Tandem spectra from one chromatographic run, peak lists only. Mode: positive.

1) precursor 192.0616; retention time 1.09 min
strong (>30%): 149.945 150.971 145.023
weak (<5%): 156.081 146.016 147.084 155.055 132.944 159.197 152.038 149.109 118.867 162.137

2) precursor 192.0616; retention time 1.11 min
strong (>30%): 149.951 150.888 144.979
weak (<5%): 136.026 148.907 84.983 146.088 155.028 132.979 155.869 147.040 164.051 163.161 119.123

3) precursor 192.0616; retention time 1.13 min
strong (>30%): 150.919 149.954 144.987
medium (5-30%): 154.951
weak (<5%): 146.103 155.879 136.064 84.930 148.819 162.934 133.091 129.008 147.113 160.057

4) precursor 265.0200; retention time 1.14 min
strong (>30%): 223.880
medium (5-30%): 122.059 144.009
weak (<5%): 222.876

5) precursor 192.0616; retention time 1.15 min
strong (>30%): 150.965 149.947 144.979
medium (5-30%): 145.945
weak (<5%): 155.052 162.903 84.951 133.013 149.001 155.992 119.081 165.013 147.056 168.037 128.980 100.904

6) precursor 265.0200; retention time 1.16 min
strong (>30%): 223.850 122.032
medium (5-30%): 143.985 139.037
weak (<5%): 127.080 156.027

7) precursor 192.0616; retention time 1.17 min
strong (>30%): 150.937 149.914 144.985
medium (5-30%): 154.914 155.894
weak (<5%): 146.090 132.853 85.021 149.000 148.032 136.076 147.113

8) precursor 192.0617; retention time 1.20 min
strong (>30%): 149.903 150.916 144.958
medium (5-30%): 155.063
weak (<5%): 148.926 156.098 146.071 84.922 132.824 101.106 168.884 147.173 173.204 163.077 164.110 109.846

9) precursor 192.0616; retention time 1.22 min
strong (>30%): 149.961 150.873
medium (5-30%): 144.964
weak (<5%): 148.912 146.064 156.059 133.039 151.987 129.077 154.903 85.016 119.079 167.933 172.870

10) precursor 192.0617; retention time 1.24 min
strong (>30%): 149.960 150.886
medium (5-30%): 144.972 152.063
weak (<5%): 148.951 156.125 154.989 123.019 127.154 148.121 85.098 147.174

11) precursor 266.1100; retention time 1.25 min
strong (>30%): 122.045 144.031
medium (5-30%): 139.037 123.010 144.980 127.048
weak (<5%): 156.017 224.930 81.068 223.795 140.027

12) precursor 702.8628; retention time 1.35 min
strong (>30%): 566.613 430.714 634.567
medium (5-30%): 498.674 362.707
weak (<5%): 226.899 294.829

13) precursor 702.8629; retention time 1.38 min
strong (>30%): 566.616 430.712 634.538
medium (5-30%): 362.711 226.889
weak (<5%): 566.024 294.737

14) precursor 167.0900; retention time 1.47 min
strong (>30%): 139.021 125.957
medium (5-30%): 122.029
weak (<5%): 140.075 124.974 111.142

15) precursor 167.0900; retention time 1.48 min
strong (>30%): 125.928 139.089
medium (5-30%): 122.061
weak (<5%): 140.071 125.033

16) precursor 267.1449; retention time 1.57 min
strong (>30%): 237.150 239.144 122.091
medium (5-30%): 209.122 238.126 139.157 144.029 221.080 123.067 222.104 240.116 124.082 204.029
weak (<5%): 192.138 219.104 150.092 210.143 145.014

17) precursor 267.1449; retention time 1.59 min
strong (>30%): 237.112 239.103 122.057
medium (5-30%): 209.095 238.134 139.066 221.122 222.098 240.111 124.070 123.065 204.115
weak (<5%): 144.055 219.113 192.047 210.115 150.060 81.062

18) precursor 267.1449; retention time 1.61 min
strong (>30%): 237.142 239.118 122.068
medium (5-30%): 209.124 238.089 139.089 221.063 240.083 222.092 124.069 204.042
weak (<5%): 123.013 192.114 210.081 149.992 219.112 81.099 110.072

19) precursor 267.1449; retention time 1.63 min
strong (>30%): 237.101 239.123 122.071
medium (5-30%): 209.106 238.132 139.081 221.082 222.106 240.089 124.046 204.116
weak (<5%): 123.053 192.089 210.095 219.118 150.067 231.231 174.030

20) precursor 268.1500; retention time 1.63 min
strong (>30%): 237.060 239.058 122.069
medium (5-30%): 209.111 238.110 139.047 221.095 240.057 222.096 124.057 204.040 123.008
weak (<5%): 192.086 210.148 150.021 166.981 110.054 140.041

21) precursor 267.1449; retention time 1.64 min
strong (>30%): 237.126 239.074 122.079
medium (5-30%): 209.122 139.081 238.114 221.094 222.073 124.071 240.054 204.028
weak (<5%): 123.046 192.095 210.143 219.052 150.053 81.078 231.187

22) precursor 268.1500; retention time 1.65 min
strong (>30%): 237.086 239.098 122.059
medium (5-30%): 209.127 238.116 240.082 139.088 221.117 124.040 222.084 123.060 204.065
weak (<5%): 210.123 192.086 110.007 219.038 150.028 140.176

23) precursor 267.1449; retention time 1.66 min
strong (>30%): 237.084 239.101 122.080
medium (5-30%): 209.132 238.114 139.088 240.104 221.125 124.124 222.127 204.082 123.005
weak (<5%): 210.132 150.173 219.083 128.077 192.101 81.085

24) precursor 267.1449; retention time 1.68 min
strong (>30%): 237.117 239.109 122.080
medium (5-30%): 209.078 238.183 139.116 221.189 222.126 124.086 240.156 204.132
weak (<5%): 123.077 192.044 219.141 210.139 167.078 81.060 150.071

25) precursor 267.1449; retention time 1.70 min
strong (>30%): 237.059 239.102 122.040
medium (5-30%): 209.142 238.123 139.094 221.122 222.101 124.090 240.094 204.088
weak (<5%): 122.996 192.141 210.102 150.042 219.123 81.101 231.065

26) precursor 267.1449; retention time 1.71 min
strong (>30%): 237.110 239.114 122.054
medium (5-30%): 209.177 221.084 139.067 222.119 238.088 124.073 240.076 204.056
weak (<5%): 123.043 192.109 219.100 150.043 210.117 139.990 167.055

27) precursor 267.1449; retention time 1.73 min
strong (>30%): 237.118 239.126 122.099
medium (5-30%): 209.122 139.109 221.105 238.111 222.110 124.109 240.071 204.083 123.053
weak (<5%): 192.094 150.039 210.211 219.113 167.039 205.049

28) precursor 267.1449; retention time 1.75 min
strong (>30%): 237.067 239.124 122.040
medium (5-30%): 209.076 238.023 139.039 221.126 124.030 240.115 222.117 123.070 204.069
weak (<5%): 192.040 210.107 231.094 167.016 219.063 151.093

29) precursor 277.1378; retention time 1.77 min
strong (>30%): 138.987 127.090
medium (5-30%): 151.040
weak (<5%): 140.057 235.027 217.904 151.948 128.097

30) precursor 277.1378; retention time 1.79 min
strong (>30%): 139.034 127.062
medium (5-30%): 151.049 140.006
weak (<5%): 152.026 128.073 234.888

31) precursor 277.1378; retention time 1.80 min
strong (>30%): 139.034 151.039
medium (5-30%): 127.084
weak (<5%): 140.051 128.005 152.038

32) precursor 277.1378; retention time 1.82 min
strong (>30%): 139.106
medium (5-30%): 151.009 127.042 140.020
weak (<5%): 277.136 128.061 152.182

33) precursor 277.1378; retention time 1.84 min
strong (>30%): 139.069 127.038
medium (5-30%): 151.031 139.942
weak (<5%): 152.053 127.987

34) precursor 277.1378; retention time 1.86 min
strong (>30%): 139.024 127.074
medium (5-30%): 151.033 139.998
weak (<5%): 152.037 235.035 128.116

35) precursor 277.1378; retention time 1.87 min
strong (>30%): 139.061 127.032 151.019
weak (<5%): 140.034 128.114 152.064

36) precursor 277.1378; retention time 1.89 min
strong (>30%): 139.089 127.023 151.067
weak (<5%): 140.033 152.011 128.062 234.969

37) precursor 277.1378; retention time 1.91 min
strong (>30%): 139.011 127.067 151.033
medium (5-30%): 140.057
weak (<5%): 152.029 128.058 235.809 234.931

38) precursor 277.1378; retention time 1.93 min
strong (>30%): 139.021
medium (5-30%): 127.079 151.056 139.995
weak (<5%): 151.989 128.029

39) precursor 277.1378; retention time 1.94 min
strong (>30%): 139.054 151.042
medium (5-30%): 127.022
weak (<5%): 139.967 151.990 128.070 234.926

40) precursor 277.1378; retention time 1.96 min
strong (>30%): 139.071 151.011 127.080
medium (5-30%): 140.075
weak (<5%): 152.006 127.968 235.039

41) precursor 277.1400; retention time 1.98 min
strong (>30%): 139.053
medium (5-30%): 127.056 151.044
weak (<5%): 140.025 152.046 128.028

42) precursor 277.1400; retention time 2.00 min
strong (>30%): 139.053 127.063 151.041
medium (5-30%): 140.059
weak (<5%): 152.019 128.002 235.007

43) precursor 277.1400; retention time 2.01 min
strong (>30%): 139.058 151.016 127.065
medium (5-30%): 140.069
weak (<5%): 151.984 127.997 235.749

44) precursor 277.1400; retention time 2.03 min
strong (>30%): 139.045
medium (5-30%): 151.053 127.065
weak (<5%): 140.076 277.142 151.927 235.026 127.999

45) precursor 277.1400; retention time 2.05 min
strong (>30%): 139.016 127.070 151.038
medium (5-30%): 139.983
weak (<5%): 152.018 128.024

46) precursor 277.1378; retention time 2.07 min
strong (>30%): 139.069 127.069
medium (5-30%): 151.037 140.021
weak (<5%): 152.079 127.993

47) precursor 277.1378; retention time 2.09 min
strong (>30%): 139.099 127.035 151.012
medium (5-30%): 140.037
weak (<5%): 152.083 128.051

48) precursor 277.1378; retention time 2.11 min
strong (>30%): 139.063 127.063
medium (5-30%): 151.045
weak (<5%): 140.033 152.137 128.031 235.050

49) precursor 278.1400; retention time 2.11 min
strong (>30%): 139.066 127.076
medium (5-30%): 151.048 140.051
weak (<5%): 152.021 128.009 235.196

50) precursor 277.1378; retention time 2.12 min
strong (>30%): 139.029 127.066
medium (5-30%): 151.081 140.016
weak (<5%): 152.029 128.136 235.102

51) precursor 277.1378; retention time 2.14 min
strong (>30%): 139.067 151.062
medium (5-30%): 127.075
weak (<5%): 140.032 235.036 151.924 128.001

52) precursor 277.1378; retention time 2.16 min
strong (>30%): 139.044
medium (5-30%): 127.073 151.064 140.030
weak (<5%): 235.060 152.005 128.065

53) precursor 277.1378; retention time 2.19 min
strong (>30%): 139.033 151.034 127.081
medium (5-30%): 235.215 140.013
weak (<5%): 152.164 128.125 221.072

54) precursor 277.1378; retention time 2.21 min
strong (>30%): 139.050 127.082
medium (5-30%): 151.024 235.074 235.865
weak (<5%): 140.071 277.135 221.049 152.057 236.811

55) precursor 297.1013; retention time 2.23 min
strong (>30%): 122.057 269.024
medium (5-30%): 233.122 188.132 251.086 252.082 167.086 270.056 163.093 123.100 255.807 205.074 187.139 254.868 220.983 234.114 256.758
weak (<5%): 148.082

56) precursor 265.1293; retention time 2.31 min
strong (>30%): 167.066
medium (5-30%): 237.104 139.090 168.042
weak (<5%): 223.943 122.061 218.978 238.038 222.860 220.149 235.077 207.032

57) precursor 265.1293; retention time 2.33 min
strong (>30%): 167.088
medium (5-30%): 237.116 139.120 168.037
weak (<5%): 122.076 223.905 222.933 218.977 238.081 220.095 224.899

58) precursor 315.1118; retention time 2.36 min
strong (>30%): 251.026 269.096
medium (5-30%): 167.079 139.068 252.101
weak (<5%): 122.088 270.034 221.041 273.825 249.089 184.910 131.005 233.234 138.041 250.107 278.921

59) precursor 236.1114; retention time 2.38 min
strong (>30%): 152.010 194.047
medium (5-30%): 194.957 177.025
weak (<5%): 153.000 178.980 84.954 202.063 206.815 126.971 209.025

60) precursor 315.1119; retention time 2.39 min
strong (>30%): 269.011 251.045
medium (5-30%): 167.081 139.088 122.045
weak (<5%): 221.080 249.096 252.093 270.043 131.021 273.798 138.053 184.996 233.069 279.054 135.058

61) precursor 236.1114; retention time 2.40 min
strong (>30%): 152.016 194.088
medium (5-30%): 152.996 194.956 177.077
weak (<5%): 202.029 179.107 178.059

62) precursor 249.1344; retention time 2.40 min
strong (>30%): 221.103
medium (5-30%): 204.094 122.107 222.097 124.122
weak (<5%): 123.084 203.115 178.079 205.088 164.067 219.041 186.103 206.903 163.160 208.938 176.092 193.190 110.078

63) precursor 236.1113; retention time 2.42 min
strong (>30%): 151.991 194.020
medium (5-30%): 152.955 177.045 194.954
weak (<5%): 179.054 202.054

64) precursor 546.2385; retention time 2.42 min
strong (>30%): 189.002 382.879 364.970 334.739 340.892 382.331
medium (5-30%): 304.893 286.945 504.593 171.043 505.754 510.909 499.840 317.065 503.738 269.096 310.882 509.115

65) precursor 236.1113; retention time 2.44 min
strong (>30%): 152.044 194.034
medium (5-30%): 194.961 153.097 177.026
weak (<5%): 179.088 85.083 208.989 192.938 146.027

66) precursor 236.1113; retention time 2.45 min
strong (>30%): 152.021 193.993
medium (5-30%): 194.916 153.127 176.970
weak (<5%): 178.891 202.096 146.039 195.967 208.915 189.847

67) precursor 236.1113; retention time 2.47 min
strong (>30%): 152.041 194.006
medium (5-30%): 194.905 179.024 153.120 177.142
weak (<5%): 195.900 146.030 155.108 188.955 192.793 207.062 208.958 127.044 202.008 199.079 180.158

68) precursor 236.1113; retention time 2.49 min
strong (>30%): 193.930 236.114 152.011
medium (5-30%): 194.845 195.934 154.881
weak (<5%): 153.137 177.086 179.088 114.050 209.056 189.020 207.089 190.983 156.897 192.853 85.106

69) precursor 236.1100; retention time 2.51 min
strong (>30%): 193.895
medium (5-30%): 154.973 194.838 152.050 195.913
weak (<5%): 113.959 211.757 179.059 156.982 153.033

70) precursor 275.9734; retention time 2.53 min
strong (>30%): 234.814
medium (5-30%): 139.013 233.952
weak (<5%): 151.099 252.793 127.072 239.973 233.042 232.137 212.174 215.838 216.898 229.046 235.855 191.007 193.127 192.025 194.077

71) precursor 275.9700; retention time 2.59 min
strong (>30%): 234.851
medium (5-30%): 139.148 233.950
weak (<5%): 229.066 127.171 215.994 193.153 252.848 232.762 151.189 214.871 231.108 248.880 232.168 192.083 200.940 132.049 242.824

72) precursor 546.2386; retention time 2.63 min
strong (>30%): 317.189 188.917 511.099 334.801 365.008 334.296 504.490
medium (5-30%): 505.469 492.705 448.650 382.108 171.097 413.020 286.993 499.143 503.414 382.778 510.541

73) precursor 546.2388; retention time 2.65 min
strong (>30%): 334.738 317.049 510.963 189.006 365.129
medium (5-30%): 333.861 505.761 447.001 170.957 505.191 287.043 466.936 492.241 420.772 485.883 448.984
weak (<5%): 509.944 496.308

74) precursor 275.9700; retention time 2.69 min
strong (>30%): 234.878
medium (5-30%): 233.858 139.030
weak (<5%): 151.040 235.922 215.887 231.011 143.159 212.189 252.800 214.182 216.807 232.941 214.986 232.069 247.815 218.128 229.931

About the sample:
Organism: Thalassiosira pseudonana
Instrument: Thermo Scientific LTQ FT Ultra
Sample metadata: method: reverse phase LC, LTQ FT Ultra, ESI positive; extract: 90:10 water:acetonitrile
Data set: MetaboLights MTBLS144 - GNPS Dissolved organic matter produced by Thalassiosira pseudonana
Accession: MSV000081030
